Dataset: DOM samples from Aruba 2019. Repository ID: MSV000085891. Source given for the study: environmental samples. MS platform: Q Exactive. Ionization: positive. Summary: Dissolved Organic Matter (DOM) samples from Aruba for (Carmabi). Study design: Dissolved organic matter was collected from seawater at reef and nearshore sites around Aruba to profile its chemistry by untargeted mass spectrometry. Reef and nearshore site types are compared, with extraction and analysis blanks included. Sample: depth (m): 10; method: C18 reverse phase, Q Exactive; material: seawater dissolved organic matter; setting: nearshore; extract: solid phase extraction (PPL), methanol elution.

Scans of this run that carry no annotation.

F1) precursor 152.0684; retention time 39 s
mzs = np.array([129.0205, 152.0683, 101.0255, 106.0044, 107.9602, 128.0195, 100.0248, 105.0037, 111.0099, 87.9939])
intensities = np.array([100, 62, 54, 29, 21, 20, 16, 13, 12, 11])

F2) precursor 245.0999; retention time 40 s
mzs = np.array([245.0983, 80.9485, 82.9455, 198.9261, 221.9420, 216.9367, 128.0195, 186.0998, 230.0891, 126.8956])
intensities = np.array([100, 30, 18, 6, 5, 4, 4, 3, 3, 2])

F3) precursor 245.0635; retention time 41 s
mzs = np.array([80.9485, 82.9455, 245.0629, 186.0999, 198.9259, 221.9422, 230.0895, 128.0191, 216.9369, 126.8955])
intensities = np.array([100, 60, 50, 14, 13, 11, 8, 8, 7, 5])

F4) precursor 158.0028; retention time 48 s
mzs = np.array([125.0027, 106.9923, 97.0080, 78.9976, 84.9603, 102.0917, 158.0029, 123.1169, 112.0756, 111.9685])
intensities = np.array([100, 81, 59, 17, 11, 4, 4, 3, 3, 3])

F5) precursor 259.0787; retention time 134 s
mzs = np.array([259.0792, 107.0495, 181.0861, 125.0601, 215.0888, 177.0910, 214.1444, 111.0444, 86.0970, 114.0913])
intensities = np.array([100, 2, 2, 2, 2, 2, 1, 1, 1, 1])

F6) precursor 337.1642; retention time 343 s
mzs = np.array([337.1635, 319.1540, 273.1485, 301.1437, 291.1592, 86.0970, 145.1012, 123.0807, 231.1379, 119.0857])
intensities = np.array([100, 47, 38, 33, 26, 25, 25, 24, 23, 23])

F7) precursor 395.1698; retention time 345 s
mzs = np.array([395.1641, 377.1560, 331.1544, 313.1431, 359.1473, 378.1552, 341.1379, 157.1009, 145.1015, 349.1643])
intensities = np.array([100, 61, 48, 43, 36, 29, 29, 27, 26, 26])

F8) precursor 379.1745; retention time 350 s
mzs = np.array([379.1733, 361.1647, 315.1593, 343.1538, 297.1482, 269.1538, 287.1646, 157.1017, 333.1703, 145.1013])
intensities = np.array([100, 38, 31, 22, 20, 18, 15, 14, 14, 13])

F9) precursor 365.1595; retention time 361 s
mzs = np.array([365.1573, 347.1860, 347.1484, 301.1437, 329.1749, 301.1797, 319.1543, 171.1167, 329.1377, 283.1656])
intensities = np.array([100, 46, 45, 36, 35, 29, 29, 29, 28, 25])

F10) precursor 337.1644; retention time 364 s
mzs = np.array([337.1624, 319.1532, 273.1484, 291.1591, 301.1431, 145.1013, 301.1795, 133.1011, 119.0858, 107.0858])
intensities = np.array([100, 54, 45, 36, 32, 27, 27, 26, 25, 25])

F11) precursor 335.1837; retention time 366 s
mzs = np.array([335.1831, 317.1743, 317.1384, 317.2115, 271.1697, 181.0498, 289.1433, 119.0856, 299.2007, 121.1012])
intensities = np.array([100, 10, 6, 6, 6, 5, 5, 5, 5, 5])

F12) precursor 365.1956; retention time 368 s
mzs = np.array([365.1942, 347.1484, 347.1860, 301.1439, 329.1758, 319.1542, 329.1386, 255.1387, 119.0857, 301.1808])
intensities = np.array([100, 36, 33, 32, 29, 29, 25, 25, 23, 22])

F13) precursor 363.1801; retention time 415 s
mzs = np.array([363.1786, 345.1699, 299.1646, 327.1587, 317.1752, 345.2072, 93.0704, 271.1695, 145.1012, 119.0859])
intensities = np.array([100, 23, 18, 18, 16, 13, 13, 13, 13, 12])

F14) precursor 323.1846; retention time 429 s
mzs = np.array([323.1830, 305.1739, 176.0704, 177.0739, 259.1689, 287.1639, 107.0860, 109.0649, 123.0806, 145.1014])
intensities = np.array([100, 17, 14, 13, 12, 11, 9, 9, 9, 8])

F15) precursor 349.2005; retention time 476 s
mzs = np.array([349.1982, 95.0860, 331.1891, 107.0859, 119.0857, 331.2826, 285.1836, 81.0705, 93.0703, 105.0702])
intensities = np.array([100, 19, 18, 15, 14, 14, 13, 13, 13, 13])

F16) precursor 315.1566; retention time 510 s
mzs = np.array([315.1579, 95.0860, 109.1014, 107.0861, 81.0705, 297.1856, 119.0856, 121.1013, 93.0703, 269.1542])
intensities = np.array([100, 16, 14, 14, 13, 13, 13, 12, 12, 12])

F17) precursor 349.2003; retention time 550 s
mzs = np.array([349.1983, 123.0806, 331.1900, 177.0912, 189.0911, 313.1801, 107.0860, 95.0860, 121.0653, 285.1848])
intensities = np.array([100, 35, 34, 25, 22, 19, 14, 13, 13, 12])

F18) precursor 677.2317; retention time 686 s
mzs = np.array([301.0594, 300.0624, 299.0619, 302.0600, 167.0555, 91.0579, 149.0449, 346.9747, 418.0354, 347.9747])
intensities = np.array([100, 85, 69, 61, 35, 25, 23, 18, 17, 15])

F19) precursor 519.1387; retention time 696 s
mzs = np.array([299.0616, 167.0554, 344.9762, 149.0448, 91.0579, 281.0509, 283.0302, 359.0275, 239.0951, 415.0359])
intensities = np.array([100, 31, 24, 22, 22, 13, 12, 9, 8, 7])

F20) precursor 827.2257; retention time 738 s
mzs = np.array([827.2270, 91.0579, 360.0292, 361.0295, 432.0891, 324.9306, 167.0562, 362.0293, 431.0888, 357.0710])
intensities = np.array([100, 16, 11, 9, 9, 8, 8, 7, 7, 7])

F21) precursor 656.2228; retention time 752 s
mzs = np.array([299.0619, 167.0555, 344.9759, 149.0449, 281.0514, 415.0373, 359.0273, 91.0581, 239.0952, 503.1080])
intensities = np.array([100, 19, 18, 15, 15, 14, 12, 12, 7, 5])
